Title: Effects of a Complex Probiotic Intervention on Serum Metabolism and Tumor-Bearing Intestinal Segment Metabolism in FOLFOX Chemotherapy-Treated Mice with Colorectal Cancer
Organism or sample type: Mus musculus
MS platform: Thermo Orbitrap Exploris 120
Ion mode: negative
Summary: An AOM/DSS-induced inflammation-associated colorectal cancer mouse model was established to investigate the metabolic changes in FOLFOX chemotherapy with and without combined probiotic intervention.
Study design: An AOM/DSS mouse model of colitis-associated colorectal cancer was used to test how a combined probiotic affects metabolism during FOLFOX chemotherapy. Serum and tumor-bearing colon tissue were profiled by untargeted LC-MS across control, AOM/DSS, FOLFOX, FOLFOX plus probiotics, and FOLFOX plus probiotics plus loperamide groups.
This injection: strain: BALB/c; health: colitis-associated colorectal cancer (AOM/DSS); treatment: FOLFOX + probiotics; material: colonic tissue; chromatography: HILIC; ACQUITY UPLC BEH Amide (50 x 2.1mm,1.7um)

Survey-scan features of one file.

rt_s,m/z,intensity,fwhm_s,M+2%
124,174.016,2.6e5,3,-
124,225.926,2.5e5,20,-
124,279.061,2.4e5,3,-
124,331.968,2.3e5,3,-
124,387.031,2.1e5,3,-
124,274.017,2.0e5,3,-
124,288.964,1.6e5,3,-
124,147.066,1.6e5,3,-
125,249.078,1.2e6,5,-
125,284.061,4.5e5,11,-
125,248.081,2.8e5,5,-
125,269.053,2.6e5,3,-
125,233.077,1.6e5,4,-
125,296.072,1.6e6,5,-
125,241.118,2.4e5,3,-
125,197.066,2.0e5,4,-
125,286.176,1.7e5,3,-
126,453.284,5.9e5,3,-
126,279.134,3.2e5,3,-
126,470.274,2.6e5,4,-
126,467.300,2.5e5,7,-
126,183.001,1.5e5,10,-
126,255.159,1.5e5,4,-
126,351.034,1.4e5,6,-
127,369.227,7.6e5,9,-
127,291.044,5.3e5,5,-
127,235.038,3.4e5,3,-
127,247.042,2.6e5,3,-
127,354.039,2.3e5,5,-
127,213.066,2.2e5,4,-
127,204.012,1.9e5,3,-
127,132.012,1.9e5,7,-
127,492.256,1.6e5,4,-
127,265.118,2.5e5,3,-
128,339.013,5.9e5,3,-
128,119.946,3.1e5,24,-
128,335.059,2.0e5,7,-
128,230.030,1.8e5,3,-
128,232.028,1.8e5,4,-
129,191.082,4.4e5,4,-
129,172.993,1.7e5,7,-
129,189.033,5.8e5,3,-
129,188.971,2.2e5,7,-
129,240.035,2.0e5,33,-
129,273.108,1.9e5,3,-
130,201.124,7.1e5,3,-
130,259.075,3.2e5,3,-
130,363.151,2.7e5,3,-
130,300.155,2.3e5,3,-
130,98.021,2.3e5,5,-
131,269.066,6.8e5,3,-
131,231.134,6.5e5,4,-
131,306.069,5.5e5,4,-
131,202.987,4.6e5,9,-
131,187.009,3.6e5,9,-
131,322.043,3.1e5,4,-
131,336.061,2.9e5,9,-
131,273.065,2.8e5,7,-
131,303.094,2.6e5,5,-
131,188.092,2.5e5,3,-
131,235.108,2.3e5,3,-
131,336.080,2.1e5,4,-
131,342.058,1.5e5,4,-
131,316.111,1.5e5,3,-
131,278.054,1.6e6,5,33
131,251.103,1.5e6,4,-
131,306.057,9.4e5,5,-
131,464.177,7.6e5,3,-
131,510.157,6.4e5,5,-
131,328.039,5.8e5,5,-
131,332.109,4.8e5,4,-
131,341.109,4.0e5,4,-
131,573.153,3.7e5,5,-
131,153.030,2.9e5,5,-
131,142.975,2.9e5,7,-
131,344.012,2.4e5,4,-
131,531.167,2.1e5,3,-
132,548.157,1.3e6,4,-
132,545.183,1.1e6,3,-
132,127.001,7.3e5,12,-
132,791.242,7.1e5,3,-
132,521.138,5.5e5,4,31
132,324.080,4.2e5,5,-
132,204.029,3.9e5,5,-
132,171.040,2.6e5,18,-
132,485.162,2.2e5,3,-
132,400.075,1.5e5,5,-
132,110.035,1.5e5,6,-
133,157.025,5.8e5,9,-
133,393.161,3.0e5,6,-
133,422.057,3.0e5,6,-
133,330.166,2.7e5,7,-
133,340.054,2.6e5,5,-
133,406.083,2.1e5,5,-
133,159.965,1.5e5,17,-
133,488.090,1.4e5,8,-
133,395.032,3.7e5,31,-
133,113.035,2.7e5,11,-
133,114.936,1.6e5,32,-
134,162.939,6.1e5,26,-
